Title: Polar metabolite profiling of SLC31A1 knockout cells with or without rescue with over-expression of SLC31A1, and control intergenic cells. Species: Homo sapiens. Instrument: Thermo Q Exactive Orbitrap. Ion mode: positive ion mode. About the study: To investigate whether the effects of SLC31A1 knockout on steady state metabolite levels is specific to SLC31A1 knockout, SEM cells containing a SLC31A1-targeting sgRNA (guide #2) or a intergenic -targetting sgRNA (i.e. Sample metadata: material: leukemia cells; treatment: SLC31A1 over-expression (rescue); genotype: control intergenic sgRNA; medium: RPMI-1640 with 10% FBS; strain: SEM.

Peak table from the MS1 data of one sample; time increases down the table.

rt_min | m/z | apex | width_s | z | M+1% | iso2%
10.22 | 220.119 | 7.6e5 | 10 | - | - | -
10.22 | 169.108 | 7.5e5 | 8 | - | - | -
10.22 | 146.092 | 7.4e5 | 11 | - | - | -
10.22 | 158.092 | 7.3e5 | 6 | - | - | -
10.22 | 164.093 | 7.0e5 | 10 | - | - | -
10.22 | 206.104 | 6.8e5 | 6 | - | - | -
10.22 | 182.093 | 6.8e5 | 6 | - | - | -
10.22 | 232.119 | 6.7e5 | 8 | - | - | -
10.22 | 205.109 | 6.6e5 | 10 | - | - | -
10.22 | 176.093 | 6.3e5 | 10 | - | - | -
10.22 | 218.104 | 6.0e5 | 8 | - | - | -
10.22 | 295.050 | 6.0e5 | 6 | - | - | -
10.22 | 202.109 | 5.8e5 | 6 | - | - | -
10.22 | 148.087 | 5.8e5 | 16 | - | - | -
10.22 | 158.165 | 5.7e5 | 38 | - | - | -
10.22 | 144.113 | 5.6e5 | 21 | - | - | -
10.22 | 139.087 | 5.5e5 | 79 | - | - | -
10.22 | 137.071 | 5.1e5 | 14 | - | - | -
10.22 | 271.104 | 5.0e5 | 16 | - | - | -
10.22 | 192.087 | 4.9e5 | 32 | - | - | -
10.22 | 211.119 | 4.9e5 | 10 | - | - | -
10.22 | 161.082 | 4.8e5 | 8 | - | - | -
10.22 | 236.114 | 4.7e5 | 10 | - | - | -
10.22 | 208.119 | 4.5e5 | 10 | - | - | -
10.22 | 178.098 | 4.5e5 | 10 | - | - | -
10.22 | 223.119 | 4.4e5 | 6 | - | - | -
10.22 | 177.113 | 4.4e5 | 6 | - | - | -
10.22 | 180.088 | 4.3e5 | 10 | - | - | -
10.22 | 195.124 | 4.3e5 | 8 | - | - | -
10.22 | 171.088 | 4.2e5 | 8 | - | - | -
10.22 | 491.033 | 3.7e5 | 21 | - | - | -
10.22 | 221.103 | 3.6e5 | 14 | - | - | -
10.22 | 196.108 | 3.6e5 | 10 | - | - | -
10.22 | 180.077 | 3.6e5 | 13 | - | - | -
10.22 | 194.093 | 3.6e5 | 10 | - | - | -
10.22 | 177.077 | 3.6e5 | 13 | - | - | -
10.22 | 172.108 | 3.5e5 | 8 | - | - | -
10.22 | 188.093 | 3.5e5 | 18 | - | - | -
10.22 | 248.114 | 3.4e5 | 19 | - | - | -
10.22 | 196.119 | 3.3e5 | 11 | - | - | -
10.22 | 222.098 | 3.3e5 | 16 | - | - | -
10.22 | 224.114 | 3.2e5 | 13 | - | - | -
10.25 | 87.092 | 2.4e6 | 6 | - | - | -
10.25 | 85.076 | 2.4e6 | 6 | - | - | -
10.25 | 103.087 | 1.8e6 | 6 | - | - | -
10.25 | 88.076 | 1.6e6 | 93 | - | - | -
10.25 | 130.098 | 6.3e5 | 6 | - | - | -
10.25 | 167.154 | 3.6e5 | 80 | - | - | -
10.25 | 92.071 | 3.6e5 | 32 | - | - | -
10.30 | 245.113 | 3.2e6 | 16 | 1 | 11 | -
10.30 | 259.093 | 9.7e5 | 16 | - | - | -
10.30 | 625.116 | 7.1e5 | 14 | 1 | 16 | -
10.30 | 166.078 | 3.8e5 | 13 | - | - | -
10.30 | 577.091 | 3.2e5 | 13 | - | - | -
10.33 | 120.066 | 2.4e6 | 22 | 1 | 4 | -
10.33 | 630.072 | 2.4e6 | 14 | 1 | 21 | -
10.33 | 138.055 | 1.5e6 | 14 | - | - | -
10.33 | 205.082 | 1.4e6 | 23 | - | - | -
10.33 | 422.036 | 9.8e5 | 13 | - | - | -
10.33 | 405.010 | 8.7e5 | 14 | - | - | -
10.33 | 652.054 | 7.4e5 | 16 | 1 | 22 | -
10.33 | 270.045 | 6.6e5 | 18 | - | - | -
10.33 | 757.090 | 6.2e5 | 13 | 1 | 17 | -
10.33 | 144.066 | 5.6e5 | 29 | - | - | -
10.33 | 212.043 | 4.4e5 | 13 | - | - | -
10.33 | 149.023 | 3.9e5 | 84 | - | - | -
10.33 | 168.138 | 3.8e5 | 76 | - | - | -
10.33 | 615.156 | 3.6e5 | 14 | - | - | -
10.33 | 294.054 | 3.3e5 | 43 | - | - | -
10.36 | 324.059 | 4.5e5 | 13 | - | - | -
10.38 | 185.056 | 2.1e6 | 13 | 1 | 8 | -
10.41 | 258.110 | 2.0e6 | 11 | - | - | -
10.49 | 171.040 | 1.7e6 | 11 | - | - | -
10.49 | 191.066 | 9.7e5 | 18 | - | - | -
10.49 | 255.009 | 6.7e5 | 16 | - | - | -
10.49 | 276.119 | 6.1e5 | 24 | - | - | -
10.52 | 231.098 | 2.8e6 | 14 | 1 | 10 | -
10.52 | 254.087 | 1.9e6 | 16 | 1 | 9 | -
10.54 | 277.140 | 6.9e5 | 14 | - | - | -
10.54 | 146.980 | 5.8e5 | 63 | - | - | -
10.54 | 112.039 | 3.8e5 | 48 | - | - | -
10.60 | 224.077 | 1.2e6 | 31 | - | - | -
10.60 | 209.003 | 1.1e6 | 16 | - | - | -
10.60 | 262.104 | 5.8e5 | 27 | - | - | -
10.60 | 252.993 | 5.5e5 | 16 | - | - | -
10.60 | 235.093 | 4.8e5 | 23 | - | - | -
10.60 | 260.077 | 4.4e5 | 21 | - | - | -
10.60 | 284.197 | 4.4e5 | 72 | - | - | -
10.60 | 187.071 | 4.4e5 | 16 | - | - | -
10.60 | 349.055 | 3.9e5 | 13 | - | - | -
10.63 | 231.011 | 9.7e5 | 13 | - | - | -
10.63 | 284.098 | 5.8e5 | 13 | - | - | -
10.63 | 206.066 | 5.3e5 | 18 | - | - | -
10.65 | 142.026 | 4.8e5 | 13 | - | - | -
10.68 | 202.082 | 6.6e5 | 13 | - | - | -
10.68 | 204.050 | 4.6e5 | 16 | - | - | -
10.68 | 274.975 | 3.3e5 | 16 | - | - | -
10.71 | 221.077 | 9.3e5 | 15 | - | - | -
10.76 | 219.098 | 3.2e5 | 19 | - | - | -
10.81 | 153.114 | 7.0e5 | 18 | - | - | -
